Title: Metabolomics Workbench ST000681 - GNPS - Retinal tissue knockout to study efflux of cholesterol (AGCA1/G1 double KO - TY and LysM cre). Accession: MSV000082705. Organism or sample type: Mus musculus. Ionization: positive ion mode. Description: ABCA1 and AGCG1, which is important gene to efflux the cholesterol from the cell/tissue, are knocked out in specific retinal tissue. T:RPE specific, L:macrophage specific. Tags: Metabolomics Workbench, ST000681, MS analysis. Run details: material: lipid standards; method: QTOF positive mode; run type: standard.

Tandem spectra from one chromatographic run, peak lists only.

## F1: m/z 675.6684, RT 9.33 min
# Abundant (over 33%)
640.627
# Less abundant (8 to 33%)
360.352; 675.665

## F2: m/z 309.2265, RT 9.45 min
# Abundant (over 33%)
149.022
# Less abundant (8 to 33%)
59.051; 175.131; 251.185
# Low abundance (up to 8%)
181.976; 205.079

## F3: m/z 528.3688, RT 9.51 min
# Abundant (over 33%)
484.347; 528.372
# Less abundant (8 to 33%)
467.321; 511.347
# Low abundance (up to 8%)
175.133; 203.128; 233.174; 261.171; 291.216; 484.284

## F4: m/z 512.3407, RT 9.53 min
# Abundant (over 33%)
301.141; 412.290; 425.310; 442.338; 512.338
# Less abundant (8 to 33%)
175.134; 233.176; 327.201; 395.264
# Low abundance (up to 8%)
101.058; 133.086; 256.265; 291.215; 407.255; 412.240; 442.257

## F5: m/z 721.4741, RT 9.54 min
# Abundant (over 33%)
301.141; 579.534; 721.484
# Less abundant (8 to 33%)
579.294

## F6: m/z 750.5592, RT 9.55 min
# Abundant (over 33%)
721.473; 750.554
# Less abundant (8 to 33%)
301.141; 579.533
# Low abundance (up to 8%)
88.112; 451.221; 579.290

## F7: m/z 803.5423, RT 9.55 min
# Abundant (over 33%)
413.265; 721.480; 750.556
# Less abundant (8 to 33%)
301.141; 579.532; 743.458; 803.537

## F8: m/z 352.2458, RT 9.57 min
# Abundant (over 33%)
74.098
# Less abundant (8 to 33%)
261.128
# Low abundance (up to 8%)
59.051; 87.045; 101.061; 115.076; 175.132; 335.213

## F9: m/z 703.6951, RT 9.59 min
# Abundant (over 33%)
478.391
# Less abundant (8 to 33%)
668.663
# Low abundance (up to 8%)
352.362

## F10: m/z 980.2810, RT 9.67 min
# Abundant (over 33%)
980.271
# Less abundant (8 to 33%)
324.226; 324.325; 429.089; 503.107
# Low abundance (up to 8%)
167.052; 173.118; 225.041; 239.094; 281.055; 289.199; 295.097; 299.062; 307.176; 307.212; 355.069; 359.026; 369.125; 415.034; 920.592; 945.807; 963.263

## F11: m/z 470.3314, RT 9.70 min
# Abundant (over 33%)
301.141; 383.331; 470.332
# Less abundant (8 to 33%)
453.307
# Low abundance (up to 8%)
59.051; 175.132; 337.223; 383.240

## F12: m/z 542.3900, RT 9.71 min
# Abundant (over 33%)
301.141; 383.331; 470.326; 483.349; 500.378; 542.385
# Less abundant (8 to 33%)
175.132; 233.173; 453.300; 470.359; 507.339; 525.370
# Low abundance (up to 8%)
101.058; 243.014; 291.218; 383.239; 453.315; 500.286

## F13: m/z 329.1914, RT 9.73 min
# Abundant (over 33%)
149.023; 329.192
# Less abundant (8 to 33%)
158.964; 181.979; 182.165
# Low abundance (up to 8%)
174.992; 205.007

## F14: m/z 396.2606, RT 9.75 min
# Abundant (over 33%)
366.263; 367.268; 384.334; 396.260
# Less abundant (8 to 33%)
101.059; 175.131; 279.090; 302.141; 379.234; 384.294
# Low abundance (up to 8%)
118.124; 233.173; 251.185; 384.253

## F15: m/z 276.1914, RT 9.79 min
# Abundant (over 33%)
234.185; 276.195
# Less abundant (8 to 33%)
161.096; 176.021; 220.133; 233.190
# Low abundance (up to 8%)
136.076; 158.012; 163.110; 164.071; 174.972; 177.127; 178.121; 194.038; 217.159; 218.151

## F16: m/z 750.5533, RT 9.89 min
# Abundant (over 33%)
413.265; 750.557
# Less abundant (8 to 33%)
88.113; 391.284; 454.300; 464.372
# Low abundance (up to 8%)
149.023; 279.158; 464.293; 748.176

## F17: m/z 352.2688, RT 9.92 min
# Abundant (over 33%)
74.098; 149.023
# Less abundant (8 to 33%)
59.052; 115.074; 181.979; 205.015
# Low abundance (up to 8%)
87.045; 101.060; 205.996; 206.990

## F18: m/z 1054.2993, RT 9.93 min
# Abundant (over 33%)
579.534
# Less abundant (8 to 33%)
694.539; 1054.291

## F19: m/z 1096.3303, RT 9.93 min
# Abundant (over 33%)
579.535; 1054.298
# Less abundant (8 to 33%)
694.539; 1096.331
# Low abundance (up to 8%)
355.071; 429.088; 503.110

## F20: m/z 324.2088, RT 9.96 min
# Abundant (over 33%)
115.076; 289.200; 307.209
# Less abundant (8 to 33%)
57.036; 59.051; 87.045; 101.062; 149.022; 173.117; 175.135; 191.127; 203.129; 231.156; 271.192; 279.177; 307.176
# Low abundance (up to 8%)
97.066; 157.120; 205.089; 247.152; 251.186; 289.127

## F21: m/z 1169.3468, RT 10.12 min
# Abundant (over 33%)
1128.311; 1169.342
# Less abundant (8 to 33%)
891.251
# Low abundance (up to 8%)
429.089; 1129.320

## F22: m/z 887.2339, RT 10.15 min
# Abundant (over 33%)
581.835; 582.838; 614.895
# Less abundant (8 to 33%)
613.892
# Low abundance (up to 8%)
583.841

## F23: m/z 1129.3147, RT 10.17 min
# Abundant (over 33%)
887.297; 1129.317
# Less abundant (8 to 33%)
581.836; 582.838; 614.895
# Low abundance (up to 8%)
355.070; 429.089; 613.889

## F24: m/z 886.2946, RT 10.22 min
# Abundant (over 33%)
581.834; 886.295
# Less abundant (8 to 33%)
613.891
# Low abundance (up to 8%)
580.828; 582.838; 612.883; 614.895

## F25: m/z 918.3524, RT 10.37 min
# Abundant (over 33%)
612.883; 613.890; 614.898; 918.350
# Low abundance (up to 8%)
611.930; 615.521; 615.894; 915.424

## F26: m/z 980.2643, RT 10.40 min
# Abundant (over 33%)
957.366; 980.256
# Less abundant (8 to 33%)
922.297

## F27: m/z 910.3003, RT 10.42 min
# Abundant (over 33%)
910.301
# Less abundant (8 to 33%)
605.839; 606.848; 607.854; 608.859; 609.862
# Low abundance (up to 8%)
604.837; 610.871; 611.874; 612.885; 613.880

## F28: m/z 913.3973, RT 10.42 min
# Abundant (over 33%)
608.859; 609.866; 610.872; 611.878; 612.885; 910.303
# Less abundant (8 to 33%)
605.842; 606.848; 607.854; 613.890

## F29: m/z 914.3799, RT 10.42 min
# Abundant (over 33%)
609.866; 610.872; 611.879; 612.885
# Less abundant (8 to 33%)
608.860; 613.892

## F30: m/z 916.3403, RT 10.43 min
# Abundant (over 33%)
611.878; 612.884; 613.890; 916.337
# Less abundant (8 to 33%)
610.873
# Low abundance (up to 8%)
609.866; 614.894; 914.329

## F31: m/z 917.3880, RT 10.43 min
# Abundant (over 33%)
612.884; 613.890
# Less abundant (8 to 33%)
611.879; 614.895

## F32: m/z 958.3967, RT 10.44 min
# Abundant (over 33%)
612.886; 613.893; 917.347
# Less abundant (8 to 33%)
59.063; 611.881; 614.895
# Low abundance (up to 8%)
917.267

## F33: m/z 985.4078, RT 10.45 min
# Abundant (over 33%)
958.370
# Less abundant (8 to 33%)
983.268; 983.400; 985.405
# Low abundance (up to 8%)
612.882; 613.893; 917.352

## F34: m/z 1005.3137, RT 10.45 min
# Abundant (over 33%)
923.306; 958.367; 985.409; 1005.306
# Less abundant (8 to 33%)
983.277; 983.407
# Low abundance (up to 8%)
612.889; 613.895; 920.276

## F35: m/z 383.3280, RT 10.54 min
# Abundant (over 33%)
301.140; 383.329
# Less abundant (8 to 33%)
337.213

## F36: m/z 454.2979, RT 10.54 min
# Abundant (over 33%)
301.141; 383.330; 413.264; 454.300
# Less abundant (8 to 33%)
337.213; 383.237
# Low abundance (up to 8%)
101.059

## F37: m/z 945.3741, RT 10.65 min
# Abundant (over 33%)
945.378
# Less abundant (8 to 33%)
640.918; 641.921; 642.928
# Low abundance (up to 8%)
608.861; 609.869; 610.873; 611.876; 612.885; 613.892; 639.911; 643.934; 644.941; 645.947

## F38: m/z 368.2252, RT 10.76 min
# Abundant (over 33%)
88.113; 89.116; 351.238
# Less abundant (8 to 33%)
101.060
# Low abundance (up to 8%)
59.051; 87.044; 90.119; 199.966; 217.142; 323.314

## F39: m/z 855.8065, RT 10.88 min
# Abundant (over 33%)
301.141; 579.535; 855.799
# Low abundance (up to 8%)
579.292; 585.541

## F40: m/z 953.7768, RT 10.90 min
# Abundant (over 33%)
871.771; 887.745; 953.766
# Less abundant (8 to 33%)
950.901
# Low abundance (up to 8%)
855.801; 950.733

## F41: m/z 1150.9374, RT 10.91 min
# Abundant (over 33%)
871.768; 872.774; 887.744; 1150.925
# Less abundant (8 to 33%)
953.772
# Low abundance (up to 8%)
301.139; 950.907

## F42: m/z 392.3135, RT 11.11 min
# Abundant (over 33%)
149.023; 150.026
# Less abundant (8 to 33%)
167.033; 168.036; 369.352
# Low abundance (up to 8%)
280.163

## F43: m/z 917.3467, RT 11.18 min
# Abundant (over 33%)
612.883; 917.345
# Less abundant (8 to 33%)
613.890
# Low abundance (up to 8%)
611.878; 614.895

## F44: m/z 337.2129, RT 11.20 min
# Abundant (over 33%)
59.063; 301.141
# Less abundant (8 to 33%)
337.213

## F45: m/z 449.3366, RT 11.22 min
# Abundant (over 33%)
59.063; 413.265
# Less abundant (8 to 33%)
449.338
# Low abundance (up to 8%)
301.140

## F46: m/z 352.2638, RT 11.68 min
# Abundant (over 33%)
74.098
# Less abundant (8 to 33%)
335.207
# Low abundance (up to 8%)
59.051; 87.045; 115.075

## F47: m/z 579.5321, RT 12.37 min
# Abundant (over 33%)
301.141
# Less abundant (8 to 33%)
579.531

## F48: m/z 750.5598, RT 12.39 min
# Abundant (over 33%)
301.140; 750.555
# Less abundant (8 to 33%)
579.293; 579.533
# Low abundance (up to 8%)
88.113

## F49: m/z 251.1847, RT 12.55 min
# Abundant (over 33%)
59.051; 149.024
# Less abundant (8 to 33%)
57.035; 121.026; 135.092; 149.050; 233.127
# Low abundance (up to 8%)
65.041; 117.090

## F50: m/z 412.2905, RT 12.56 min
# Abundant (over 33%)
59.051; 149.023; 175.136; 395.274; 412.290
# Less abundant (8 to 33%)
87.044; 203.121; 205.082; 233.176; 251.181; 313.155; 313.216; 313.272; 367.264; 395.248
# Low abundance (up to 8%)
57.037; 117.091; 279.179; 313.134; 337.224; 367.283; 395.258

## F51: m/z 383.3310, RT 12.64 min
# Abundant (over 33%)
149.023; 383.331
# Less abundant (8 to 33%)
205.084
# Low abundance (up to 8%)
279.158

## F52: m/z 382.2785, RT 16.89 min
# Abundant (over 33%)
382.273
# Less abundant (8 to 33%)
59.051; 87.045; 115.075; 173.118; 175.133; 203.123; 231.159; 347.252; 365.217; 365.254
# Low abundance (up to 8%)
57.042; 57.050; 101.059; 117.093; 131.072; 159.062; 169.091; 173.082; 231.173; 305.245; 307.213

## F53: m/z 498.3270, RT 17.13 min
# Abundant (over 33%)
395.263; 412.284; 498.331
# Less abundant (8 to 33%)
115.075; 175.132; 203.125; 233.171; 395.289; 412.304
# Low abundance (up to 8%)
57.037; 59.056; 87.044; 173.119; 193.144; 279.180; 367.279; 412.327
